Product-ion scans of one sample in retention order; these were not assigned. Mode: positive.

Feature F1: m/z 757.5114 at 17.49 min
[117.0893,5]
[755.5425,9]
[757.5172,100]

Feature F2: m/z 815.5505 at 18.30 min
[117.0905,8]
[163.1113,4]
[219.1744,5]
[813.0842,13]
[813.5834,14]
[815.5583,100]

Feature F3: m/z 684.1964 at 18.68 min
[73.0467,69]
[147.0654,43]
[149.0448,42]
[207.0321,27]
[221.0840,54]
[222.0849,10]
[223.0643,12]
[225.0429,28]
[239.0945,28]
[266.9991,20]
[281.0525,19]
[285.0087,24]
[299.0626,19]
[341.0182,54]
[342.0192,14]
[355.0704,39]
[356.0709,11]
[359.0288,52]
[360.0303,14]
[429.0896,46]
[430.0887,18]
[684.2018,100]

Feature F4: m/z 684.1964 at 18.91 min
[73.0464,100]
[147.0654,52]
[149.0447,49]
[207.0324,39]
[221.0840,72]
[223.0645,15]
[225.0435,40]
[239.0949,33]
[266.9995,35]
[281.0511,30]
[285.0098,26]
[299.0621,19]
[341.0181,76]
[342.0186,25]
[343.0161,13]
[355.0701,41]
[356.0716,13]
[359.0294,63]
[360.0299,17]
[429.0888,49]
[430.0905,17]
[684.2021,87]

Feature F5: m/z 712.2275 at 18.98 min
[413.2764,3]
[712.2333,100]

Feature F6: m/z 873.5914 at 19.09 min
[117.0912,10]
[175.1329,5]
[186.1232,4]
[233.1755,4]
[871.1265,10]
[871.6255,18]
[873.6010,100]

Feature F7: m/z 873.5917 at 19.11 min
[117.0907,7]
[175.1314,4]
[233.1720,3]
[871.1211,14]
[871.6258,19]
[873.6012,100]

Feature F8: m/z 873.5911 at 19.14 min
[117.0906,6]
[175.1322,4]
[871.1182,15]
[871.6223,14]
[873.5999,100]

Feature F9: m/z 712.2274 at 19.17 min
[159.0754,2]
[712.2335,100]

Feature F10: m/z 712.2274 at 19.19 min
[159.0757,4]
[413.2740,3]
[712.2338,100]

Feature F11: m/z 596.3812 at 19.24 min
[251.0474,5]
[327.0776,36]
[328.0800,5]
[383.1404,93]
[384.1447,19]
[439.2025,100]
[440.2075,27]
[441.2085,3]
[495.2677,17]
[496.2715,4]
[551.3290,79]
[552.3318,33]
[553.3336,5]
[596.3863,58]

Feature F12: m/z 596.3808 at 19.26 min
[251.0456,4]
[307.1094,3]
[327.0786,35]
[328.0811,6]
[383.1410,98]
[384.1442,20]
[439.2030,100]
[440.2071,28]
[495.2646,15]
[496.2698,5]
[551.3281,80]
[552.3325,31]
[553.3341,5]
[596.3863,51]

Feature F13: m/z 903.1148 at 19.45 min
[117.0910,10]
[175.1320,4]
[900.1443,12]
[900.6460,11]
[901.1501,14]
[903.1234,100]

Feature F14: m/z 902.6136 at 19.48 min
[117.0905,8]
[175.1330,5]
[900.1466,11]
[900.6430,18]
[902.6210,100]

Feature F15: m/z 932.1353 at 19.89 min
[117.0907,4]
[929.1673,10]
[929.6652,12]
[930.1672,10]
[932.1433,100]

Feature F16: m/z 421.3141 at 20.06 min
[209.1287,10]
[275.1741,5]
[292.2021,17]
[293.1865,11]
[302.1880,14]
[376.2592,100]
[377.2617,21]
[421.3171,16]

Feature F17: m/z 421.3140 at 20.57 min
[209.1282,12]
[292.2020,16]
[293.1849,12]
[302.1855,19]
[376.2599,100]
[377.2626,23]
[421.3173,20]

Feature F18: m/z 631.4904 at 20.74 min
[324.2089,4]
[362.1893,9]
[418.2495,34]
[474.3123,95]
[475.3159,28]
[530.3757,23]
[531.3799,8]
[586.4371,100]
[587.4403,41]
[588.4412,7]
[631.4967,6]

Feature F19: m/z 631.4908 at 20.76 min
[324.2101,4]
[362.1877,6]
[418.2508,33]
[419.2557,10]
[474.3135,94]
[475.3180,29]
[476.3191,4]
[530.3760,25]
[531.3798,8]
[586.4376,100]
[587.4401,31]
[588.4424,6]
[631.4904,4]

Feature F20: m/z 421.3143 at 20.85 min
[209.1278,8]
[218.1297,5]
[292.2010,15]
[293.1863,15]
[302.1867,21]
[376.2592,100]
[377.2633,20]
[421.3161,19]

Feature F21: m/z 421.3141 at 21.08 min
[209.1281,6]
[292.2018,14]
[293.1875,9]
[302.1873,16]
[376.2593,100]
[377.2630,19]
[421.3163,23]

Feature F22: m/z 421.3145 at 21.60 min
[209.1273,9]
[292.2014,14]
[293.1858,16]
[302.1861,23]
[376.2597,100]
[377.2628,20]
[421.3178,23]

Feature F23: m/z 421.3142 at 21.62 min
[209.1288,8]
[292.2026,15]
[293.1867,12]
[302.1871,17]
[303.1908,5]
[376.2591,100]
[377.2616,21]
[421.3168,24]

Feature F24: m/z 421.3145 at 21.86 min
[209.1277,7]
[292.2019,17]
[293.1855,13]
[302.1852,18]
[376.2600,100]
[377.2634,26]
[421.3177,20]

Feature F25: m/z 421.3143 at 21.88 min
[209.1294,9]
[292.2009,16]
[293.1862,13]
[302.1867,19]
[303.1891,5]
[376.2592,100]
[377.2633,23]
[421.3173,22]

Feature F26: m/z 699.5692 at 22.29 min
[120.9653,7]
[137.0678,5]
[699.5743,100]

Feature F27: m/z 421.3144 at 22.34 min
[292.2050,9]
[293.1852,11]
[302.1866,15]
[376.2596,100]
[377.2621,20]
[421.3164,26]

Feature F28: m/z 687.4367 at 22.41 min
[685.4343,100]
[687.4401,15]

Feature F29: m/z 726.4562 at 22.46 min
[664.4521,3]
[685.4348,100]
[686.4385,49]
[687.4431,12]

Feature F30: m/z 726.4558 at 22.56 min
[685.4343,100]
[686.4377,45]
[687.4427,10]

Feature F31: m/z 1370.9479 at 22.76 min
[607.3904,8]
[663.4529,55]
[664.4590,24]
[665.4612,6]
[708.5106,100]
[709.5138,47]
[710.5179,12]

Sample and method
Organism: Burkholderia
MS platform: impact
Genotype: hmgA variant
Strain: Burkholderia cenocepacia J2315 hmgA variant
Time: 48 h
Medium: LB
Extract: ethyl acetate
Title: Burkholderia trimethoprim LB
